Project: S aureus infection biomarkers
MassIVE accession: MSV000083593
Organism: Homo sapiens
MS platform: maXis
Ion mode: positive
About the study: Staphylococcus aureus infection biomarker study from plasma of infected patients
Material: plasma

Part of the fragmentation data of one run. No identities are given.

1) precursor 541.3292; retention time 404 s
86.0964: 4 | 104.1065: 58 | 105.1108: 4 | 146.9814: 17 | 163.0158: 3 | 176.9925: 2 | 181.0260: 2 | 184.0726: 18 | 198.9668: 2 | 216.9791: 7 | 228.9802: 2 | 240.0999: 6 | 254.9941: 2 | 258.0404: 2 | 334.9622: 3 | 339.2201: 6 | 339.2894: 28 | 340.2933: 4 | 441.2347: 2 | 445.2732: 3 | 475.2108: 11 | 476.2188: 2 | 485.2638: 100 | 486.2665: 5 | 501.2311: 2 | 504.2754: 4 | 504.3437: 14 | 505.3512: 4

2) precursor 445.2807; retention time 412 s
104.0958: 4 | 147.0502: 5 | 149.0592: 15 | 150.0639: 6 | 151.0425: 15 | 151.0773: 15 | 152.0753: 5 | 165.0600: 4 | 167.0697: 12 | 169.0467: 10 | 172.9870: 4 | 175.0400: 4 | 177.0526: 9 | 179.0334: 100 | 180.0347: 14 | 183.0605: 5 | 184.0734: 5 | 193.0515: 27 | 195.0631: 33 | 197.0766: 14 | 211.0609: 8 | 221.0450: 100 | 222.0464: 6 | 223.0557: 8 | 239.0562: 11 | 241.0720: 4 | 339.2119: 4 | 343.1968: 6

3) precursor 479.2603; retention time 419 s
104.1040: 4 | 124.9991: 4 | 135.0859: 2 | 181.0198: 3 | 184.0714: 16 | 256.0444: 2 | 285.1714: 3 | 310.3134: 5 | 341.2626: 4 | 341.3036: 22 | 342.3098: 3 | 419.2520: 3 | 423.2010: 6 | 477.2850: 11 | 479.2606: 100

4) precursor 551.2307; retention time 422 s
91.0533: 1 | 104.1077: 4 | 105.1129: 2 | 115.0782: 2 | 184.0729: 26 | 185.0704: 2 | 393.1009: 2 | 407.0738: 1 | 407.1143: 3 | 416.1275: 11 | 417.1264: 4 | 420.1313: 1 | 420.1954: 20 | 421.2002: 10 | 422.1372: 2 | 431.1832: 2 | 436.1528: 1 | 449.1637: 2 | 508.1769: 37 | 509.1833: 22 | 510.1915: 4 | 511.1820: 1 | 511.2338: 2 | 533.2189: 13 | 534.2376: 2 | 535.2343: 1 | 549.3737: 2 | 551.2313: 100

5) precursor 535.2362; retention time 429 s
104.1072: 9 | 124.9958: 2 | 184.0739: 22 | 343.1953: 2 | 418.1907: 1 | 506.3565: 1 | 533.2329: 3 | 535.2361: 100

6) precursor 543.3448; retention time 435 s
86.0967: 4 | 104.1067: 44 | 124.9989: 2 | 146.9811: 17 | 163.0173: 2 | 176.9913: 1 | 184.0728: 13 | 198.9649: 2 | 216.9786: 4 | 228.9777: 3 | 240.1001: 5 | 254.9893: 1 | 299.0598: 3 | 300.0618: 1 | 322.9578: 1 | 334.9604: 2 | 341.2390: 1 | 341.3036: 24 | 342.3049: 3 | 443.2542: 3 | 477.2352: 2 | 487.2793: 100 | 488.2788: 5 | 495.2379: 1 | 503.2391: 2 | 506.2885: 3 | 506.3582: 12 | 507.3661: 3

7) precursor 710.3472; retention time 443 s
89.0615: 14 | 133.0853: 15 | 143.1124: 5 | 145.0730: 7 | 147.0455: 7 | 147.1029: 12 | 157.1279: 6 | 184.0435: 9 | 184.0713: 10 | 185.0755: 7 | 187.1307: 6 | 191.1301: 6 | 199.0965: 8 | 205.1363: 6 | 251.1268: 6 | 281.0522: 15 | 299.0608: 100 | 300.0616: 16 | 301.0554: 9 | 302.0528: 7 | 325.0794: 9 | 506.3552: 5 | 653.4467: 6 | 707.4992: 26 | 708.4835: 9

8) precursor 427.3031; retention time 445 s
86.0964: 8 | 124.9977: 5 | 128.9881: 6 | 163.0158: 17 | 165.0931: 7 | 174.9906: 5 | 184.0724: 19 | 190.9984: 5 | 191.0676: 6 | 203.0203: 6 | 216.9776: 14 | 225.0401: 8 | 258.0365: 6 | 264.2706: 11 | 331.2103: 7 | 339.2091: 5 | 343.1912: 31 | 344.1986: 8 | 345.1993: 11 | 347.2023: 7 | 361.2005: 14 | 362.2096: 6 | 363.2136: 14 | 427.3022: 100

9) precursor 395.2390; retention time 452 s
141.0551: 2 | 174.9902: 3 | 184.0341: 3 | 184.0715: 23 | 185.0768: 3 | 262.2534: 4 | 264.2668: 9 | 267.1611: 3 | 285.1733: 7 | 286.1809: 2 | 303.1816: 20 | 304.1926: 4 | 339.1728: 7 | 393.2267: 6 | 393.2969: 3 | 395.2407: 100

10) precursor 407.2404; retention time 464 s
93.0651: 2 | 107.0478: 2 | 124.9994: 7 | 181.0277: 2 | 181.0601: 2 | 184.0475: 4 | 184.0732: 35 | 185.0744: 4 | 186.0754: 4 | 262.2505: 5 | 264.2685: 18 | 313.2094: 4 | 331.2159: 3 | 351.1811: 5 | 405.2239: 3 | 407.2385: 100

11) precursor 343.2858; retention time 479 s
86.0976: 8 | 98.9618: 3 | 98.9852: 6 | 119.9653: 3 | 125.0003: 18 | 184.0727: 100 | 185.0067: 3 | 185.0768: 9 | 264.2699: 56 | 265.2683: 9 | 266.2813: 3

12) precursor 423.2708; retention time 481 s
86.0980: 11 | 105.0699: 7 | 123.1142: 5 | 125.0008: 7 | 154.9988: 9 | 163.0216: 8 | 166.0610: 7 | 169.0076: 7 | 174.9898: 13 | 181.0302: 10 | 184.0702: 40 | 188.9866: 6 | 189.0035: 10 | 190.9998: 7 | 197.0155: 5 | 203.0253: 6 | 225.0394: 7 | 226.0527: 7 | 236.2388: 10 | 250.0697: 7 | 258.0019: 8 | 263.2500: 7 | 264.2663: 7 | 343.1840: 6 | 344.1991: 8 | 361.2028: 7 | 375.3292: 5 | 423.2736: 100

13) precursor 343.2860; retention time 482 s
81.0518: 2 | 82.0686: 1 | 86.0926: 2 | 94.0666: 2 | 96.0757: 2 | 98.9835: 2 | 104.1105: 2 | 116.1068: 1 | 124.9988: 15 | 166.0344: 2 | 184.0726: 100 | 185.0751: 7 | 186.0776: 2 | 256.2617: 1 | 264.2660: 29 | 265.2719: 13

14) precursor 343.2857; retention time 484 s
82.0658: 2 | 86.0937: 1 | 93.0713: 1 | 96.0808: 2 | 98.9842: 4 | 107.0886: 1 | 109.1034: 2 | 124.9988: 17 | 126.0006: 3 | 184.0732: 100 | 185.0754: 5 | 196.2012: 1 | 236.2510: 1 | 256.2613: 4 | 264.2677: 48 | 265.2713: 5 | 266.2743: 1

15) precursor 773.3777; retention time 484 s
124.9985: 1 | 133.0863: 2 | 147.0444: 2 | 184.0729: 100 | 185.0763: 6 | 191.0743: 1 | 502.3340: 1 | 521.2676: 1 | 773.3793: 22

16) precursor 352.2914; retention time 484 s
86.0973: 3 | 93.0679: 1 | 98.9837: 2 | 104.1074: 2 | 124.9995: 18 | 184.0725: 100 | 185.0751: 5 | 186.0806: 1 | 236.2389: 1 | 256.2658: 2 | 264.2682: 48 | 265.2690: 8 | 266.2738: 2

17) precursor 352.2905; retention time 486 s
86.0968: 2 | 98.9839: 3 | 124.9994: 16 | 135.1164: 1 | 184.0729: 100 | 185.0749: 6 | 186.0811: 3 | 236.2353: 2 | 256.2645: 1 | 264.2680: 69 | 265.2708: 12 | 266.2791: 1

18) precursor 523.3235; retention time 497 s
104.1056: 1 | 124.9981: 1 | 161.1329: 1 | 169.0188: 1 | 169.0493: 1 | 184.0421: 1 | 184.0712: 21 | 185.0762: 1 | 236.0316: 1 | 250.0660: 1 | 256.0024: 1 | 262.2527: 1 | 263.1950: 1 | 264.2605: 1 | 273.9990: 2 | 286.0229: 1 | 288.0919: 1 | 294.1573: 1 | 333.2556: 1 | 365.1979: 1 | 393.1860: 1 | 411.2037: 1 | 465.2391: 2 | 466.2460: 1 | 467.2638: 6 | 468.2531: 1 | 521.3069: 14 | 523.3230: 100

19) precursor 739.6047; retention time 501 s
89.0603: 1 | 145.0700: 1 | 146.9808: 1 | 147.0486: 2 | 184.0734: 20 | 185.0773: 2 | 186.0774: 1 | 341.3020: 3 | 381.2972: 100 | 382.3004: 20 | 383.3055: 2 | 601.5217: 3 | 681.4826: 1 | 683.4916: 1

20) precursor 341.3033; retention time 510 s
82.0641: 4 | 93.0707: 4 | 114.9547: 4 | 124.9986: 19 | 184.0725: 100 | 236.2272: 5 | 262.2537: 9 | 263.2596: 4 | 264.2666: 27 | 265.2675: 5

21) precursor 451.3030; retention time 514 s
93.0693: 5 | 105.0717: 4 | 119.0905: 4 | 147.1165: 12 | 165.0214: 4 | 184.0723: 10 | 184.9503: 4 | 201.0104: 4 | 245.1925: 4 | 265.1879: 7 | 268.0150: 4 | 295.1446: 4 | 305.2376: 4 | 337.1632: 6 | 339.1884: 6 | 340.1753: 5 | 392.3331: 4 | 411.3241: 4 | 413.3372: 4 | 415.3565: 8 | 449.2884: 12 | 451.2997: 100

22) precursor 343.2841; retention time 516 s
82.0660: 7 | 93.0711: 11 | 98.9837: 8 | 125.0021: 21 | 131.0880: 9 | 140.9889: 7 | 145.1042: 5 | 147.1139: 7 | 184.0717: 100 | 201.1619: 10 | 236.2389: 15 | 256.2574: 5 | 262.2494: 21 | 264.2726: 61

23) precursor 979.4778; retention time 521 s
101.0607: 1 | 133.0864: 2 | 145.0670: 4 | 146.0703: 1 | 147.0457: 15 | 148.0494: 2 | 149.0458: 2 | 177.1171: 1 | 184.0728: 9 | 190.1005: 1 | 191.0726: 5 | 235.1020: 3 | 251.1324: 1 | 295.0698: 1 | 324.9960: 1 | 348.1768: 2 | 369.1367: 1 | 372.1257: 1 | 387.1285: 1 | 405.9107: 1 | 502.3345: 2 | 979.4747: 100

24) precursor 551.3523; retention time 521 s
93.0732: 2 | 157.0185: 2 | 165.0888: 11 | 184.0698: 4 | 189.0106: 2 | 264.2704: 3 | 280.1725: 2 | 376.3941: 2 | 377.3955: 3 | 417.3017: 2 | 495.2854: 9 | 496.2956: 2 | 549.3389: 8 | 551.3531: 100

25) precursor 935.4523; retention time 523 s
97.0075: 6 | 113.0622: 6 | 133.0839: 6 | 145.0307: 5 | 147.0464: 22 | 184.0732: 37 | 189.0906: 7 | 191.0732: 14 | 192.0805: 7 | 235.1009: 12 | 268.9984: 6 | 299.0682: 6 | 303.9874: 5 | 305.9788: 41 | 306.9858: 12 | 701.3366: 8 | 935.4457: 100

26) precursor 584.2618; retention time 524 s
211.0862: 1 | 213.0991: 1 | 227.1186: 4 | 269.1058: 2 | 271.1085: 3 | 271.1418: 3 | 284.1142: 1 | 286.1303: 17 | 287.1318: 4 | 299.1378: 100 | 300.1405: 15 | 301.1512: 1 | 584.2618: 2

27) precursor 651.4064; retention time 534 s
184.0714: 13 | 185.0758: 3 | 186.0779: 1 | 299.0586: 1 | 319.1590: 1 | 323.1497: 1 | 352.2198: 1 | 521.2816: 2 | 522.2813: 1 | 539.2951: 1 | 593.3372: 1 | 595.3448: 8 | 596.3403: 4 | 597.3575: 1 | 649.3889: 8 | 651.4066: 100

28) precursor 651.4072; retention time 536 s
156.0771: 4 | 184.0718: 55 | 185.0765: 18 | 315.1076: 5 | 593.3282: 8 | 595.3415: 6 | 649.3939: 24 | 651.4081: 100

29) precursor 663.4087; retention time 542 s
105.0675: 5 | 149.0553: 4 | 184.0714: 10 | 191.0773: 4 | 289.1319: 4 | 533.2667: 4 | 607.3556: 11 | 663.4062: 100

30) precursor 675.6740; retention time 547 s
95.0855: 2 | 97.1002: 2 | 100.0744: 2 | 109.0998: 3 | 111.1168: 4 | 114.0918: 3 | 124.9978: 2 | 125.0955: 2 | 125.1328: 2 | 128.1068: 3 | 135.1166: 5 | 142.1224: 2 | 149.1318: 3 | 156.1377: 2 | 167.1422: 2 | 170.1548: 2 | 184.0728: 100 | 184.1698: 2 | 185.0774: 5 | 198.1852: 2 | 212.2007: 2 | 226.2149: 3 | 303.3045: 9 | 304.3062: 2 | 321.3133: 14 | 322.3176: 4 | 338.3400: 43 | 339.3448: 9

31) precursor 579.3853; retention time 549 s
125.0933: 5 | 133.0964: 5 | 177.1655: 5 | 184.0746: 6 | 197.0393: 5 | 225.0498: 6 | 233.2248: 8 | 261.2093: 4 | 264.2722: 5 | 277.2101: 4 | 465.2497: 13 | 466.2327: 5 | 467.2659: 17 | 468.2618: 12 | 524.3030: 5 | 577.2979: 8 | 577.3708: 38 | 579.3857: 100

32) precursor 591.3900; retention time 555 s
104.1074: 15 | 106.1181: 3 | 115.0718: 3 | 177.1577: 3 | 184.0724: 18 | 274.0897: 3 | 310.3102: 5 | 327.3387: 4 | 479.2612: 22 | 480.2669: 7 | 535.3244: 7 | 536.3214: 4 | 588.5506: 19 | 589.4423: 8 | 589.5521: 7 | 591.3863: 100

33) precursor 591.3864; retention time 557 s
91.0587: 5 | 104.1070: 23 | 124.9964: 5 | 147.0592: 5 | 165.0905: 8 | 184.0701: 16 | 310.3098: 6 | 479.2570: 11 | 535.3287: 11 | 587.5412: 6 | 588.5500: 35 | 589.4504: 12 | 589.5538: 18 | 591.3862: 100

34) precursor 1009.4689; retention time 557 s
89.0628: 2 | 133.0843: 3 | 146.9779: 2 | 147.0462: 15 | 148.0535: 3 | 166.0822: 2 | 177.1134: 4 | 184.0736: 2 | 189.0603: 2 | 189.0932: 6 | 191.0709: 8 | 192.0755: 2 | 195.0444: 2 | 221.1347: 2 | 233.1236: 2 | 235.0999: 4 | 239.0998: 1 | 249.0676: 1 | 279.1231: 2 | 280.1252: 2 | 283.1698: 3 | 299.0702: 1 | 389.9039: 2 | 405.8973: 2 | 406.9155: 2 | 437.2347: 2 | 1006.4738: 1 | 1009.4688: 100

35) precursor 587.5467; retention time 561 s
78.1005: 2 | 104.1087: 2 | 146.1036: 2 | 184.0748: 3 | 185.1259: 2 | 213.1605: 2 | 252.2642: 2 | 264.2650: 4 | 300.1409: 2 | 558.0006: 2 | 586.0372: 2 | 587.5472: 100

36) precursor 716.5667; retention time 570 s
109.1003: 2 | 123.1190: 2 | 147.0513: 1 | 184.0726: 100 | 185.0743: 4 | 236.2335: 3 | 247.2424: 1 | 252.2666: 29 | 253.2711: 3 | 254.2478: 2 | 264.2682: 99 | 265.2715: 16 | 266.2902: 3 | 272.2544: 4 | 273.2591: 2 | 282.2784: 11 | 283.2841: 3 | 506.4912: 7 | 507.4932: 2 | 518.4922: 18 | 519.4975: 5 | 520.5009: 4 | 536.5008: 7 | 537.5115: 3 | 538.5051: 2 | 575.5015: 4 | 576.5048: 2 | 698.5544: 3

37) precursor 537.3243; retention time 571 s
135.1106: 5 | 177.0152: 8 | 184.0718: 7 | 253.0442: 86 | 254.0468: 12 | 264.2577: 6 | 271.0556: 9 | 281.3000: 15 | 282.2769: 47 | 283.2822: 9 | 284.2961: 11 | 299.2961: 6 | 307.1079: 5 | 309.1027: 100 | 310.1123: 8 | 363.1720: 12 | 365.1262: 8 | 365.1676: 76 | 366.1680: 18 | 383.1691: 6 | 499.2725: 15

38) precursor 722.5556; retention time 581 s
112.0854: 3 | 121.0992: 4 | 147.1218: 3 | 184.0723: 97 | 185.0762: 6 | 186.0795: 4 | 203.1788: 4 | 264.2773: 3 | 274.0955: 5 | 335.2560: 4 | 361.2754: 7 | 542.4874: 3 | 560.5005: 3 | 663.4408: 3 | 666.4828: 3 | 719.4722: 23 | 720.4734: 26 | 722.5515: 100

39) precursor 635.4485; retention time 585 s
250.2513: 18 | 251.2593: 6 | 262.2315: 4 | 264.2672: 14 | 268.2715: 8 | 268.3005: 15 | 523.3245: 4 | 572.4857: 4 | 579.3880: 5 | 617.6402: 4 | 633.4243: 12 | 635.4498: 100

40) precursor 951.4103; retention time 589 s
145.0676: 5 | 146.0681: 4 | 146.9812: 4 | 147.0472: 19 | 148.0502: 5 | 165.0559: 3 | 166.0873: 5 | 177.1134: 6 | 184.0750: 12 | 189.0855: 4 | 190.0949: 3 | 191.0736: 6 | 225.0407: 7 | 305.9766: 8 | 355.0720: 6 | 599.4902: 4 | 613.3336: 4 | 614.3531: 3 | 789.4759: 4 | 896.4833: 4 | 951.4142: 100

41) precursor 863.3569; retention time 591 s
89.0632: 4 | 147.0228: 3 | 147.0464: 18 | 184.0701: 14 | 191.0712: 4 | 225.0448: 4 | 251.1297: 4 | 252.2655: 3 | 264.2665: 12 | 265.2784: 4 | 305.9836: 3 | 520.5274: 3 | 569.3204: 3 | 863.3602: 100

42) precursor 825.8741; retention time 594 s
86.0964: 3 | 90.0672: 3 | 133.0845: 4 | 145.0684: 9 | 147.0456: 26 | 149.0476: 3 | 177.1139: 5 | 184.0724: 100 | 185.0731: 4 | 189.0929: 10 | 191.0700: 9 | 235.1023: 3 | 239.0935: 3 | 282.0166: 3 | 299.0620: 5 | 305.9781: 6 | 306.9793: 5 | 355.0743: 4 | 507.2630: 3 | 525.2714: 3 | 569.3158: 5 | 595.3387: 4 | 613.3453: 3 | 657.3726: 4 | 701.4036: 4 | 791.3283: 3 | 823.3247: 3 | 825.8713: 31

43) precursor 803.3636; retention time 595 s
145.0693: 4 | 146.9796: 4 | 147.0462: 10 | 161.1311: 2 | 167.0549: 6 | 184.0725: 100 | 185.0739: 5 | 188.0757: 2 | 189.0929: 5 | 191.0724: 3 | 221.1326: 3 | 225.0333: 3 | 239.0934: 2 | 240.0929: 2 | 299.0626: 2 | 356.0706: 2 | 360.0327: 2 | 419.2517: 2 | 599.4785: 2 | 621.4951: 7 | 622.4940: 3 | 745.4996: 4 | 803.3652: 11

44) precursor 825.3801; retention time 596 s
119.0191: 5 | 145.0666: 14 | 146.9845: 9 | 147.0472: 19 | 167.0591: 9 | 177.1117: 11 | 184.0730: 100 | 185.0764: 13 | 186.0818: 5 | 188.0975: 6 | 189.0967: 13 | 191.0711: 7 | 221.1336: 9 | 236.0949: 5 | 239.0960: 5 | 300.0649: 7 | 305.1629: 5 | 305.9809: 9 | 387.2601: 6 | 437.2378: 8 | 822.3337: 6 | 822.5012: 5 | 823.3257: 6 | 823.6943: 5 | 825.3754: 27

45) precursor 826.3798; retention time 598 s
133.0892: 7 | 145.0707: 10 | 147.0447: 26 | 167.0594: 6 | 177.1105: 10 | 184.0723: 100 | 185.0816: 9 | 189.0915: 9 | 190.1005: 7 | 191.0778: 15 | 235.1038: 5 | 299.0611: 6 | 305.9824: 19 | 437.2381: 11 | 525.2498: 6 | 569.3166: 12 | 646.5044: 5

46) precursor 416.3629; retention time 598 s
107.0463: 3 | 122.0715: 2 | 123.0807: 3 | 135.0754: 2 | 138.0716: 3 | 139.0710: 2 | 150.0667: 24 | 151.0750: 100 | 152.0813: 12 | 164.0775: 2 | 173.0957: 2 | 175.1104: 2 | 177.0898: 7 | 177.1247: 2 | 178.0967: 4 | 191.1071: 17 | 192.1085: 4 | 205.1219: 3 | 251.0512: 2 | 373.2988: 2 | 414.3170: 2 | 416.3636: 18

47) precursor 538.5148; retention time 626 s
236.2363: 6 | 252.2666: 9 | 253.2705: 2 | 256.2653: 2 | 264.2671: 100 | 265.2716: 16 | 266.2772: 1 | 282.2783: 20 | 283.2831: 3

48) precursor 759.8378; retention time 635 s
133.0864: 6 | 184.0735: 100 | 185.0691: 9 | 504.2371: 6 | 759.8356: 18

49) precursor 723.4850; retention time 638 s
147.1143: 2 | 361.2839: 2 | 439.2000: 13 | 440.1830: 2 | 495.2650: 67 | 496.2711: 18 | 497.2715: 3 | 551.2498: 3 | 551.3229: 51 | 552.2406: 4 | 552.3281: 22 | 553.3268: 8 | 607.2622: 3 | 607.3090: 3 | 607.3919: 53 | 608.3327: 2 | 608.3923: 20 | 609.3578: 3 | 609.4048: 6 | 663.4521: 24 | 664.4533: 14 | 685.4322: 100 | 686.3622: 2 | 686.4383: 22 | 721.4550: 2

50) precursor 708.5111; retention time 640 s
184.0673: 6 | 383.1066: 2 | 383.1416: 2 | 439.1626: 3 | 439.2039: 18 | 440.2065: 4 | 495.1445: 2 | 495.2645: 91 | 496.2692: 28 | 497.2714: 6 | 551.1956: 3 | 551.3269: 100 | 552.2189: 2 | 552.3286: 36 | 553.3325: 10 | 607.2254: 2 | 607.2784: 2 | 607.3873: 94 | 608.3903: 30 | 609.3923: 8 | 610.4026: 2 | 639.5004: 3 | 640.4957: 5 | 663.4500: 53 | 664.4526: 21 | 665.4652: 4 | 687.4686: 4

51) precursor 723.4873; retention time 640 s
361.2630: 2 | 383.1357: 4 | 439.2025: 16 | 440.2094: 3 | 495.1754: 2 | 495.2658: 69 | 496.2693: 23 | 497.2696: 4 | 551.3276: 70 | 552.3300: 25 | 553.3300: 4 | 607.2963: 2 | 607.3898: 50 | 608.3895: 25 | 609.4039: 3 | 663.4514: 28 | 664.4597: 11 | 665.4664: 2 | 666.4633: 1 | 685.4335: 100 | 686.4358: 21

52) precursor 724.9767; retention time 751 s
210.9688: 2 | 540.9739: 5 | 555.0305: 3 | 557.8886: 2 | 582.0172: 18 | 583.0136: 5 | 602.0137: 7 | 619.9422: 2 | 622.0300: 5 | 623.9249: 2 | 637.9523: 6 | 639.9445: 3 | 661.9423: 4 | 663.9468: 3 | 665.9549: 4 | 681.9511: 17 | 682.9517: 3 | 682.9875: 3 | 683.9457: 30 | 684.9512: 4 | 685.9586: 7 | 701.9614: 100 | 702.9651: 13 | 703.9579: 35 | 704.9536: 5 | 711.9691: 13 | 713.9525: 7 | 724.9734: 4

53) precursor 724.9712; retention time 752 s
282.8842: 4 | 447.7380: 3 | 520.8299: 3 | 533.0583: 4 | 561.9995: 7 | 580.9537: 3 | 581.9493: 3 | 582.0088: 14 | 595.5392: 3 | 602.0082: 12 | 619.9456: 5 | 622.0245: 7 | 637.9315: 5 | 639.9340: 4 | 663.9373: 5 | 681.9435: 17 | 683.8906: 5 | 683.9435: 26 | 684.9355: 4 | 685.9404: 8 | 701.9511: 100 | 702.9521: 14 | 703.9509: 46 | 704.9443: 7 | 711.8896: 3 | 711.9439: 11 | 713.9330: 6 | 724.9819: 7
